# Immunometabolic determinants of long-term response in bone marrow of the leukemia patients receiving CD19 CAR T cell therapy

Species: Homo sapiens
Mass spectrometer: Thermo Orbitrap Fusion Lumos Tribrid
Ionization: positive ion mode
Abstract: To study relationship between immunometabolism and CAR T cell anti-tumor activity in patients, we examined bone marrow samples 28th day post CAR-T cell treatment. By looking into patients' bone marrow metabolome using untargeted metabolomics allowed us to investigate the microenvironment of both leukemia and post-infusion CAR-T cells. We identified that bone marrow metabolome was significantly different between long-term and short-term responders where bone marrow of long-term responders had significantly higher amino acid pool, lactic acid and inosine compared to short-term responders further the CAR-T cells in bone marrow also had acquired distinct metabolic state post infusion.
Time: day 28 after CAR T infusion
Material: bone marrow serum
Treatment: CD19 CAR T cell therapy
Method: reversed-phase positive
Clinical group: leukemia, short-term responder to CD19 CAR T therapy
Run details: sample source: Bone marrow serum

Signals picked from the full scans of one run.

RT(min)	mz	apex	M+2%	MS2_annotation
8.08	1142.5895	1.2e7	-
8.08	1233.0628	1.0e7	-
8.08	1008.1672	9.1e6	-
8.08	1023.1729	8.9e6	-
8.08	1142.3879	8.8e6	-
8.09	1071.1782	1.1e7	-
8.09	1159.5289	9.4e6	-
8.09	1071.2414	8.2e6	-
8.25	315.1342	9.3e6	-	C17H19N2O4+
8.32	414.3004	4.5e7	5	C26H40NO3+
8.32	274.2741	1.6e7	-
8.33	432.3109	1.6e7	-	C26H42NO4+
8.33	450.3211	1.0e7	-	C26H44NO5+
8.34	525.3300	8.6e6	-
8.36	181.0860	1.5e7	-	C10H13O3+
8.36	223.0967	8.6e6	-	C12H15O4+
8.39	616.1767	1.8e7	-
8.42	315.1342	1.0e7	-
8.43	350.1224	1.9e7	-
8.51	583.2550	5.2e7	6
8.51	496.3398	1.7e7	-	LPC 16:0, C24H50NO7P [M+H]+
8.51	583.7566	1.2e7	-
8.62	414.3004	1.4e7	5	Glycoursodeoxycholic acid, C26H43NO5 [M+H-2H2O]+
8.66	512.3345	1.5e7	6
8.66	228.1960	1.2e7	-	C13H26NO2+
8.68	633.2554	2.4e7	9
8.74	158.1539	9.7e6	-	C9H20NO+
8.82	522.3554	7.7e6	-	LPC 18:1, C26H52NO7P [M+H]+
8.84	414.3004	2.9e7	4	C26H40NO3+
8.84	432.3109	1.2e7	-	Glycoursodeoxycholic acid, C26H43NO5 [M+H-H2O]+
8.84	450.3215	8.7e6	-	Glycoursodeoxycholic acid, C26H43NO5 [M+H]+
9.03	376.2595	1.0e8	3	C21H34N3O3+
9.03	393.2862	2.4e7	-
9.03	421.3176	1.2e7	-
9.03	398.2415	8.3e6	-
9.15	424.3423	7.6e6	-	C25H46NO4+
9.23	558.4212	7.3e6	7	C27H60NO10+
9.24	415.2118	4.0e7	4
9.24	460.2696	1.5e7	5	C26H38NO6+
9.24	432.2381	1.3e7	4
9.24	437.1935	1.0e7	-
9.27	514.3950	7.5e6	6
9.30	400.3423	1.7e7	-	C23H46NO4+
9.31	748.5416	8.5e6	-
9.36	704.5156	1.0e7	10
9.36	522.3745	7.3e6	-
9.37	426.3581	1.7e7	-	C25H48NO4+
9.39	500.3613	8.3e6	-
9.40	357.2789	2.2e7	-
9.40	660.4894	1.1e7	11
9.41	478.3482	7.8e6	-
9.46	616.4632	1.2e7	7	C30H66NO11+
9.46	617.4345	7.7e6	-
9.46	595.4217	9.9e6	-
9.46	456.3351	7.9e6	-
9.48	850.6096	8.4e6	14
9.49	573.4085	1.1e7	-
9.50	572.4370	9.2e6	6
9.50	112.0179	8.6e6	-
9.51	551.3954	1.1e7	-
9.52	690.4813	7.3e6	-
9.54	529.3822	1.3e7	-
9.56	762.5573	1.3e7	11
9.56	668.4688	8.5e6	-
9.58	528.4107	7.5e6	5	C26H58NO9+
9.59	507.3689	1.4e7	-
9.59	646.4554	1.1e7	-
9.60	624.4424	1.3e7	-
9.61	485.3559	1.1e7	-
9.62	718.5312	1.4e7	10
9.63	602.4294	1.4e7	-
9.66	602.9313	8.8e6	-
9.67	463.3430	1.0e7	-
9.67	580.4164	1.9e7	-
9.67	674.5049	1.5e7	7
9.67	697.4896	1.1e7	-
9.67	719.5024	7.8e6	-
9.69	864.6249	9.9e6	17
9.70	558.4030	1.7e7	-
9.70	675.4763	1.2e7	-
9.71	542.3243	3.9e7	6	LPC 20:5, C28H48NO7P [M+H]+
9.73	630.4789	1.0e7	11	C31H68NO11+
9.75	536.3901	1.6e7	-
9.76	653.4636	1.7e7	-
9.77	820.5991	1.4e7	12
9.78	431.3157	8.6e6	-	C27H42O4 [M+H]+
9.78	631.4503	1.7e7	-
9.78	514.3768	1.4e7	-
9.78	748.5235	7.3e6	-
9.79	526.2929	5.4e7	6	LPE 22:6, C27H44NO7P [M+H]+
9.79	468.3085	3.7e7	5	LPC 14:0, C22H46NO7P [M+H]+
9.79	586.4528	7.3e6	-
9.80	111.5191	1.1e7	-
9.81	609.4371	1.7e7	-
9.81	776.5731	1.4e7	12
9.81	726.5107	9.7e6	-
9.82	492.3639	1.2e7	-
9.82	518.3242	8.7e6	-	LPC 18:3, C26H48NO7P [M+H]+
9.84	704.4973	1.2e7	-
9.85	502.2931	6.7e7	5
9.86	587.4243	2.0e7	-
9.86	512.3347	7.1e6	-
9.87	732.5475	1.2e7	9
9.88	470.3507	9.6e6	-
9.89	478.2930	8.0e7	4
9.89	682.4844	1.3e7	-
9.90	565.4111	1.7e7	-
9.92	660.4714	1.4e7	-
9.93	878.6409	8.8e6	17
9.94	688.5208	8.9e6	12
9.95	112.0179	1.3e7	-
9.96	543.3981	1.6e7	-
9.97	638.4585	1.5e7	-
9.97	755.5317	7.7e6	-
9.97	521.8866	7.5e6	-
10.00	494.3245	7.5e7	4
10.00	616.4452	1.5e7	-
10.00	521.3849	1.4e7	-
10.00	834.6141	1.1e7	13
10.00	733.5186	1.1e7	-
10.02	711.5055	1.0e7	-
10.04	568.3400	5.3e7	7	LPC 22:6, C30H50NO7P [M+H]+
10.04	594.4322	1.4e7	-
10.04	689.4922	1.0e7	-
10.04	790.5885	9.8e6	14
10.04	499.3718	8.8e6	-
10.07	291.2533	5.6e7	-
10.07	335.2794	4.6e7	-
10.07	352.3059	3.4e7	-	C18H42NO5+
10.07	308.2799	2.7e7	-	C16H38NO4+
10.07	313.2353	2.2e7	-
10.07	357.2613	1.8e7	-
10.07	336.3110	1.1e7	-
10.07	380.3371	9.8e6	-
10.08	572.4187	1.1e7	-
10.09	140.9857	1.0e7	-
10.10	504.3087	9.2e6	-	LPE 20:3, C25H46NO7P [M+H]+
10.13	667.4792	1.1e7	-
10.14	528.3085	1.1e7	-
10.15	544.3399	2.3e8	5	LPC 20:4, C28H50NO7P [M+H]+
10.15	645.4658	9.9e6	-
10.15	301.1332	8.7e6	-
10.15	566.3215	7.7e6	-
10.16	550.4056	1.1e7	-
10.16	300.6337	9.5e6	-
10.18	112.0179	1.5e7	-
10.18	623.4526	1.1e7	-
10.18	140.9857	9.6e6	-
10.19	305.2689	1.0e7	-
10.19	322.2953	8.0e6	-
10.20	454.2929	3.5e7	4	LPE 16:0, C21H44NO7P [M+H]+
10.23	100.5099	1.5e7	-
10.23	100.0111	4.9e7	-
10.23	111.0202	4.0e7	-
10.23	111.5191	1.8e7	-
10.25	141.9833	7.8e6	-
10.25	601.4398	7.4e6	-
10.26	674.4869	7.2e6	-
10.27	288.6337	1.7e7	-
10.28	520.3399	5.4e8	6
10.28	289.1331	1.9e7	-
10.28	1039.6720	1.4e7	22
10.28	703.5745	1.0e7	-
10.28	548.2998	7.4e6	-
10.29	542.3219	1.8e7	-	C26H50NO7P [M+Na]+
10.29	548.7999	1.2e7	-
10.30	482.3241	8.2e6	-
10.34	570.3555	9.6e6	-	LPC 22:5, C30H52NO7P [M+H]+
10.35	480.3085	2.8e7	-	LPE 18:1, C23H46NO7P [M+H]+
10.37	575.2557	1.0e7	-
10.38	807.5722	9.9e6	-
10.38	757.5571	9.2e6	-
10.39	112.0187	1.4e7	-
10.41	756.5536	2.0e7	-	PC 34:3, C42H78NO8P [M+H]+
10.42	782.5692	9.4e7	23
10.42	524.3710	8.8e7	5	LPC 18:0, C26H54NO7P [M+H]+
10.42	758.5690	5.9e7	22	PC 34:2, C42H80NO8P [M+H]+
10.42	808.5839	1.9e7	-
10.42	786.5984	7.1e6	-	PC 36:2, C44H84NO8P [M+H]+
10.43	111.5201	1.6e7	-
10.48	111.5191	2.1e7	-
10.52	806.5686	2.1e7	-	PC 38:6, C46H80NO8P [M+H]+
10.52	509.3350	2.0e7	-	C24H50N2O7P+
10.53	785.5862	7.8e6	-
10.55	112.0179	1.6e7	-
10.56	139.9879	2.7e7	-
10.56	140.9857	1.4e7	-
10.56	141.9833	1.0e7	-
10.59	112.0179	1.5e7	-
10.70	269.0995	7.0e7	4	C17H17OS+
10.74	546.3555	4.3e7	6
10.83	637.3055	1.5e7	-
10.86	100.5099	1.2e7	-
10.86	140.9857	1.1e7	-
10.92	496.3399	3.2e7	-	LPC 16:0, C24H50NO7P [M+H]+
10.93	111.5191	1.7e7	-
10.94	111.0202	3.7e7	-
10.94	112.0179	1.4e7	-
10.95	100.5099	1.3e7	-
10.95	140.9857	1.2e7	-
10.99	269.2264	1.4e7	-
10.99	359.7438	1.0e7	-
10.99	235.1324	9.8e6	-
10.99	235.6317	7.8e6	-
10.99	190.9988	7.8e6	-
11.03	804.5512	2.0e7	-
11.03	780.5516	1.8e7	-	C42H80NNaO8P+
11.03	337.1672	1.5e7	-
11.03	185.9835	1.5e7	-
11.03	518.3219	1.4e7	-
11.05	256.2635	1.4e7	-
11.07	532.2516	4.2e7	5
11.09	359.7436	6.2e7	-
11.09	524.8824	3.3e7	-
11.09	359.2443	3.1e7	-
11.09	235.1324	1.8e7	-
11.09	235.6317	1.4e7	-
11.09	313.2740	1.4e7	-	C19H37O3+
11.09	524.3829	1.2e7	-
11.09	331.2844	7.7e6	-
11.10	353.2663	2.2e7	-
11.10	190.9987	1.2e7	-
11.13	112.0179	1.5e7	-
11.14	124.0868	1.8e7	-	C6H10N3+
11.16	141.9833	1.1e7	-
11.18	554.1760	1.3e7	36
11.18	371.1012	1.1e7	16
11.19	385.7595	1.2e7	-
11.19	385.2600	7.7e6	-
11.22	532.2516	9.2e7	5
11.23	521.4200	1.9e7	-
11.23	100.5099	1.2e7	-
11.23	561.4125	1.1e7	-
11.25	469.3887	1.2e7	-	C28H53O5+
11.25	184.9856	1.1e7	4
11.26	563.4280	9.8e6	-
11.32	112.0179	1.1e7	-
11.34	144.9821	8.1e6	-
11.37	563.4285	3.8e7	7
11.37	124.0869	1.1e7	-	C6H10N3+
11.38	550.6288	1.4e7	10
11.38	100.5101	8.6e6	-
11.40	139.9879	1.9e7	-
11.42	455.3345	1.5e7	-
11.43	563.4283	1.9e7	-
11.43	804.5512	1.8e7	-
11.43	780.5517	1.6e7	-	C42H80NNaO8P+
11.55	139.9879	1.5e7	-
11.58	585.2705	6.7e7	7
11.58	299.1393	4.2e7	2
11.58	583.2552	1.2e7	-
11.59	584.2625	2.0e7	-
11.61	563.4283	9.7e6	9
11.65	387.7751	1.3e7	-
11.65	341.3050	8.9e6	-
11.65	387.2756	8.0e6	-
11.65	566.9298	7.1e6	-
11.66	381.2976	2.2e7	-
11.68	628.1950	1.8e7	40
11.69	124.0869	4.5e7	-	C6H10N3+
11.70	139.9879	1.5e7	-
11.78	617.4752	7.9e6	-
11.95	144.9821	1.2e7	-
11.98	139.9879	8.5e6	-
12.02	122.0964	7.4e6	-	C8H12N+
12.08	619.4909	1.0e7	-
12.21	663.4541	6.4e7	12
12.22	708.5117	6.7e7	14
12.22	680.4803	1.0e7	14
12.22	122.0964	7.6e6	-	C8H12N+
12.24	702.2139	1.1e7	49
12.34	124.0869	3.6e7	-	C6H10N3+
12.38	338.3419	1.8e7	3	C22H43NO [M+H]+
12.42	124.0869	3.9e7	-	C6H10N3+
12.74	369.3516	9.0e6	-	C27H45+
12.77	124.0869	6.1e7	-	C6H10N3+
12.93	247.1667	9.0e6	-
12.94	122.0964	1.0e7	-	C8H12N+
12.95	518.3219	9.8e6	-	LPC 16:0, C24H50NO7P [M+Na]+
12.95	804.5514	9.7e6	-
12.95	780.5520	7.2e6	-	C42H80NNaO8P+
12.96	808.5839	1.4e7	17
12.96	807.5722	7.7e6	-
12.98	125.9719	1.1e7	-
12.99	100.5098	2.4e8	-
12.99	100.9565	1.1e7	-
12.99	108.5175	1.1e7	-
12.99	114.0164	9.7e6	-
13.00	139.9879	8.6e8	39
13.00	111.0202	5.8e8	6
13.00	100.0111	5.1e8	1
13.00	184.9856	4.5e8	42
13.00	112.0178	2.4e8	-
13.00	140.9956	1.3e8	43
13.00	116.9718	3.7e7	-
13.00	291.8900	3.4e7	-
13.00	188.9786	2.4e7	29
13.00	125.9722	1.9e7	-
13.00	142.9836	1.4e7	-
13.00	332.9163	1.3e7	-
13.00	127.9676	8.0e6	-
13.00	295.8818	8.0e6	-
13.00	158.9860	7.5e6	-
13.00	100.5099	2.8e8	-
13.00	111.5191	1.7e8	1
13.00	143.9589	1.1e8	40
13.00	115.9640	5.2e7	39
13.00	143.9808	4.2e7	-
13.00	101.5086	4.1e7	-
13.00	161.9695	3.0e7	45
13.00	156.9906	1.7e7	-
13.00	310.8983	1.6e7	-
13.00	335.9098	1.6e7	-
13.00	118.9673	1.5e7	-
13.00	101.0099	1.2e7	-
13.00	145.9805	1.1e7	-
13.00	102.5084	1.0e7	-
13.00	412.8236	7.3e6	-
13.01	144.9568	1.3e8	1
13.01	116.9619	1.0e8	-
13.01	292.8878	1.0e8	-
13.01	333.9142	4.1e7	-
13.01	100.5126	3.7e7	-
13.01	294.8832	3.5e7	-
13.01	100.9669	2.9e7	-
13.01	207.0175	2.8e7	36
13.01	165.9909	2.7e7	-
13.01	166.9888	2.0e7	-
13.01	101.0115	1.6e7	-
13.01	167.9863	1.2e7	-
13.02	100.0112	5.8e8	-
13.02	140.9857	2.0e8	6
13.02	185.9834	1.9e8	-
13.02	111.5204	1.7e8	-
13.02	334.9120	1.4e8	-
13.02	293.8856	9.1e7	-
13.02	157.9884	6.0e7	-
13.02	111.5219	4.9e7	-
13.02	141.9935	3.5e7	-
13.02	311.8961	3.2e7	-
13.02	162.9674	2.1e7	-
13.02	208.0153	1.4e7	-
13.03	114.0165	7.9e6	-
13.04	113.0166	2.8e7	-
13.05	264.1595	6.7e7	2	C15H22NO3+
13.06	701.1882	8.2e6	-
13.06	328.5942	7.3e6	-
13.07	348.6083	1.9e7	-
13.07	349.6072	1.1e7	-
13.09	702.1865	1.1e7	-
13.10	349.1076	2.2e7	-
13.10	599.2635	1.5e7	-
13.10	102.0337	8.2e6	-
13.11	297.6462	7.2e7	-
13.11	125.9862	1.1e7	-
13.11	552.7591	9.6e6	-
13.11	478.3292	8.7e6	-	C24H49NO6P+
13.12	297.1469	4.8e7	-
13.12	267.6470	3.3e7	3
13.12	553.2586	1.7e7	-
13.12	101.5087	1.2e7	-
13.13	276.6523	9.0e6	-
13.13	598.2650	8.4e6	-
13.13	288.1605	7.4e6	-
13.13	552.2595	7.2e6	-
13.13	524.7995	3.8e7	-
13.13	524.2995	2.6e7	-
13.13	515.3132	1.5e7	-
13.14	306.1522	2.1e7	-
13.14	759.5724	1.3e7	-
13.14	807.5723	7.2e6	-
13.15	307.1501	8.2e6	-
13.15	268.1487	7.6e6	-
13.16	496.3400	7.2e8	5
13.16	525.2995	2.4e7	-
13.16	991.6716	2.2e7	13	C48H101N2O14P2+
13.17	782.5691	5.2e7	25
13.17	758.5690	3.0e7	-	PC 34:2, C42H80NO8P [M+H]+
13.17	806.5691	1.6e7	-	PC 38:6, C46H80NO8P [M+H]+
13.20	112.0185	2.3e7	-
13.20	518.3217	2.2e7	-	LPC 16:0, C24H50NO7P [M+Na]+
13.31	522.3555	9.4e7	-	LPC 18:1, C26H52NO7P [M+H]+
13.31	113.9636	9.4e6	-
13.47	154.9903	1.5e7	-
13.48	182.9853	1.0e7	-
13.49	110.0200	8.5e6	-
13.52	113.9637	3.8e7	-
13.52	141.9586	1.5e7	-
13.52	169.9773	9.7e6	-
13.53	128.9507	8.8e6	-
13.56	186.9563	1.3e7	-
13.57	128.9508	8.7e6	-
13.83	258.8866	8.9e6	3
13.95	128.9507	9.0e6	-
13.95	158.9613	4.2e7	-
14.14	113.9637	1.2e7	-
14.25	113.9636	1.1e7	-
14.46	113.9636	9.3e6	-
14.60	113.9636	8.2e6	-
14.65	113.9637	7.6e6	-
14.85	139.9822	2.4e7	-
14.85	113.9636	7.1e6	-
